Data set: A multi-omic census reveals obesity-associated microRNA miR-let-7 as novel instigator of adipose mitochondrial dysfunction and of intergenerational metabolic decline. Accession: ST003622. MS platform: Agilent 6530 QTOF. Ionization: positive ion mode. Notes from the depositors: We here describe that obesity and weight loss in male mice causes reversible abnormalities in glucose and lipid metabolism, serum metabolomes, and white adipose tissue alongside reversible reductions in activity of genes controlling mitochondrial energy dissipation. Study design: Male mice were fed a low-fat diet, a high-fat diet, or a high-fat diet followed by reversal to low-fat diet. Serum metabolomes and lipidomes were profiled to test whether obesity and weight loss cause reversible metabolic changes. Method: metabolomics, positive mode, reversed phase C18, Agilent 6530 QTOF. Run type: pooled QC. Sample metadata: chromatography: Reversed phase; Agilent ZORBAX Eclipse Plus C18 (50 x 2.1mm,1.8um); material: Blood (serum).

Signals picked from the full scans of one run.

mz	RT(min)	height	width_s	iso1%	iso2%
391.2853	9.42	1.8e3	8	-	-
107.9669	9.42	1.2e3	16	-	-
385.2926	9.42	9.5e2	5	-	-
944.6973	9.42	4.8e2	3	-	-
356.3483	9.42	4.6e2	6	-	-
156.0431	9.42	1.0e3	10	-	-
213.1154	9.42	7.2e2	9	-	-
341.2691	9.42	7.1e2	3	-	-
1011.6678	9.42	7.0e2	6	-	-
86.1033	9.42	5.2e2	4	-	-
986.7235	9.42	4.9e2	5	-	-
590.4295	9.42	4.7e2	7	-	-
971.7124	9.42	4.1e2	3	-	-
915.4156	9.43	1.6e3	25	59	-
352.3346	9.43	1.1e3	7	-	-
472.2923	9.43	6.9e2	9	-	-
957.6741	9.43	6.8e2	9	-	-
600.4629	9.43	5.8e2	5	-	-
895.4944	9.43	5.6e2	6	-	-
1015.7011	9.43	5.1e2	4	-	-
397.2352	9.45	1.3e3	15	-	-
108.0767	9.45	7.5e2	13	-	-
556.4373	9.45	6.1e2	6	-	-
357.1893	9.45	6.0e2	3	-	-
748.4230	9.45	4.1e2	7	-	-
140.0679	9.45	1.2e3	17	-	-
442.8682	9.45	1.1e3	2	-	-
136.0586	9.45	1.0e3	19	-	-
448.3442	9.45	1.0e3	7	-	-
239.1482	9.45	9.6e2	20	-	-
308.8918	9.45	9.0e2	4	-	-
503.1585	9.45	8.6e2	7	-	-
374.8822	9.45	8.3e2	4	-	-
331.2133	9.45	8.1e2	10	-	-
460.2745	9.45	7.7e2	9	-	-
277.1057	9.45	7.4e2	3	-	-
512.4127	9.45	7.2e2	7	-	-
123.0791	9.45	6.1e2	27	-	-
717.1319	9.45	4.4e2	6	-	-
215.1226	9.46	9.3e2	12	-	-
353.3395	9.46	4.6e2	11	-	-
760.5744	9.46	4.4e2	11	-	-
211.9462	9.48	1.9e3	9	-	-
284.9111	9.48	1.3e3	10	-	-
116.1061	9.48	1.1e3	13	-	-
431.1471	9.48	7.9e2	6	-	-
494.5654	9.48	6.8e2	5	-	-
473.1400	9.48	5.9e2	8	-	-
243.8860	9.48	5.8e2	5	-	-
287.1457	9.48	5.5e2	5	-	-
393.2820	9.48	5.3e2	7	-	-
390.1249	9.48	4.1e2	4	-	-
346.1315	9.52	1.6e3	6	-	-
124.0867	9.52	1.6e3	33	-	-
195.1221	9.52	1.6e3	15	-	-
87.9370	9.52	1.5e3	10	-	-
138.9766	9.52	1.4e3	16	-	-
86.9487	9.52	1.3e3	10	-	-
114.9566	9.52	1.2e3	10	-	-
111.9434	9.52	9.1e2	13	-	-
479.1814	9.52	8.3e2	8	-	-
386.8379	9.52	7.7e2	5	-	-
97.9558	9.52	7.5e2	5	-	-
169.0463	9.53	1.6e3	4	-	-
106.0490	9.53	1.5e3	10	-	-
195.1249	9.53	1.4e3	24	-	-
71.9911	9.53	1.0e3	10	-	-
315.9296	9.53	9.4e2	7	-	-
313.9054	9.53	9.4e2	6	-	-
862.6100	9.53	8.1e2	9	-	-
875.5931	9.53	7.9e2	9	-	-
104.9567	9.53	7.1e2	10	-	-
467.7902	9.53	6.4e2	5	-	-
83.9373	9.53	6.3e2	6	-	-
216.0780	9.53	5.7e2	6	-	-
295.8826	9.53	1.9e3	10	-	-
224.9895	9.53	1.3e3	13	-	-
93.5036	9.53	1.1e3	17	-	-
873.6181	9.53	8.5e2	21	74	-
263.9997	9.53	8.3e2	10	-	-
560.2459	9.53	7.9e2	8	-	-
127.0718	9.53	6.0e2	6	-	-
92.9337	9.53	5.6e2	14	-	-
503.2676	9.56	1.7e3	7	-	-
128.0190	9.56	1.4e3	10	-	-
354.9322	9.56	1.3e3	7	-	-
259.9364	9.56	1.0e3	7	-	-
150.1130	9.56	9.9e2	11	-	-
127.9767	9.56	9.4e2	13	-	-
348.1249	9.56	6.4e2	9	-	-
651.2000	9.56	6.1e2	4	-	-
132.1036	9.56	5.4e2	8	-	-
115.0762	9.56	4.4e2	13	-	-
61.5103	9.60	1.5e3	5	-	-
173.0771	9.60	1.4e3	8	-	-
519.2394	9.60	1.0e3	9	-	-
70.4963	9.60	8.0e2	11	-	-
271.1542	9.60	7.5e2	16	-	-
203.9755	9.60	7.0e2	12	-	-
922.5495	9.60	6.9e2	11	-	-
248.8648	9.62	1.8e3	6	-	-
524.3696	9.62	1.3e3	13	-	-
129.9784	9.62	1.0e3	11	-	-
312.9387	9.62	8.2e2	9	-	-
80.9431	9.62	7.9e2	18	-	-
82.0224	9.64	1.8e3	12	-	-
376.8225	9.64	1.3e3	7	-	-
297.8841	9.64	1.2e3	11	-	-
326.9294	9.64	1.1e3	11	-	-
314.8495	9.64	9.7e2	9	-	-
261.8933	9.64	8.2e2	14	-	-
83.5190	9.64	5.4e2	9	-	-
151.9517	9.66	1.4e3	9	-	-
92.9669	9.66	5.9e2	17	-	-
202.8736	9.66	5.7e2	6	-	-
269.9229	9.66	4.9e2	14	-	-
123.0530	9.69	1.0e3	19	-	-
464.7291	9.69	9.0e2	5	-	-
110.5195	9.69	6.7e2	12	-	-
125.4609	9.69	6.1e2	10	-	-
481.7260	9.69	5.7e2	9	-	-
267.8972	9.69	5.2e2	12	-	-
327.9212	9.69	5.1e2	7	-	-
279.0074	9.69	3.0e2	9	-	-
209.9456	9.71	1.1e3	25	-	-
263.8736	9.71	7.6e2	11	-	-
121.9615	9.71	6.5e2	11	-	-
192.9769	9.71	6.2e2	8	-	-
87.9295	9.71	5.4e2	13	-	-
217.8598	9.71	4.7e2	9	-	-
179.9926	9.71	4.0e2	5	-	-
55.9353	9.73	1.8e3	16	-	-
259.8926	9.73	1.4e3	16	-	-
261.9968	9.73	4.4e2	7	-	-
74.9891	9.73	4.4e2	9	-	-
310.8566	9.74	1.9e3	3	-	-
118.9100	9.74	1.6e3	6	-	-
67.9355	9.74	1.4e3	22	-	-
129.9340	9.74	1.3e3	4	-	-
236.8333	9.74	8.2e2	5	-	-
197.9890	9.74	8.2e2	3	-	-
67.9966	9.74	7.9e2	13	-	-
302.9063	9.74	7.3e2	12	-	-
115.9705	9.74	6.6e2	9	-	-
394.7938	9.74	4.9e2	7	-	-
122.1403	9.74	4.5e2	8	-	-
70.4936	9.74	3.0e2	7	-	-
156.9700	9.74	1.4e3	10	-	-
117.9360	9.74	1.2e3	12	-	-
65.0173	9.74	6.4e2	8	-	-
199.9225	9.74	4.9e2	4	-	-
95.9627	9.78	1.6e3	7	-	-
242.8881	9.78	1.3e3	5	-	-
123.9658	9.78	1.1e3	17	-	-
206.9186	9.78	8.5e2	5	-	-
239.8895	9.78	7.9e2	6	-	-
168.9248	9.78	7.9e2	10	-	-
529.4938	9.78	7.7e2	11	-	-
284.9026	9.78	7.6e2	5	-	-
110.9708	9.78	7.5e2	7	-	-
217.1033	9.78	6.8e2	5	-	-
68.9413	9.78	4.6e2	11	-	-
203.9709	9.79	1.0e3	8	-	-
106.0839	9.79	1.0e3	6	-	-
152.4781	9.79	9.7e2	15	-	-
224.9899	9.79	8.6e2	10	-	-
301.9026	9.79	7.0e2	5	-	-
104.9588	9.79	6.9e2	25	-	-
145.1127	9.79	5.5e2	3	-	-
437.7875	9.79	4.4e2	10	-	-
408.7995	9.79	4.1e2	7	-	-
387.8244	9.79	3.8e2	8	-	-
71.9300	9.79	8.0e2	10	-	-
172.8657	9.79	6.7e2	10	-	-
196.9951	9.82	1.1e3	15	-	-
204.9643	9.82	6.6e2	4	-	-
235.0015	9.82	6.0e2	14	-	-
128.9647	9.82	5.2e2	8	-	-
220.9745	9.82	4.9e2	11	-	-
290.8904	9.82	4.2e2	3	-	-
90.0869	9.82	3.7e2	3	-	-
286.8936	9.82	1.5e3	3	-	-
150.9875	9.82	1.4e3	16	-	-
250.9722	9.82	1.2e3	18	-	-
129.0150	9.82	1.2e3	20	-	-
249.9378	9.82	8.5e2	10	-	-
303.8865	9.82	8.1e2	2	-	-
244.8679	9.82	7.6e2	7	-	-
173.0741	9.82	7.3e2	3	-	-
69.4947	9.82	7.3e2	19	-	-
396.8939	9.82	5.1e2	5	-	-
107.9556	9.82	4.9e2	2	-	-
139.0508	9.82	4.9e2	7	-	-
147.9783	9.83	1.9e3	14	-	-
363.7929	9.83	1.6e3	16	-	-
178.9899	9.83	1.5e3	17	-	-
126.9748	9.83	1.4e3	10	-	-
152.9718	9.83	7.5e2	10	-	-
261.9995	9.83	6.8e2	7	-	-
138.4805	9.83	6.1e2	8	-	-
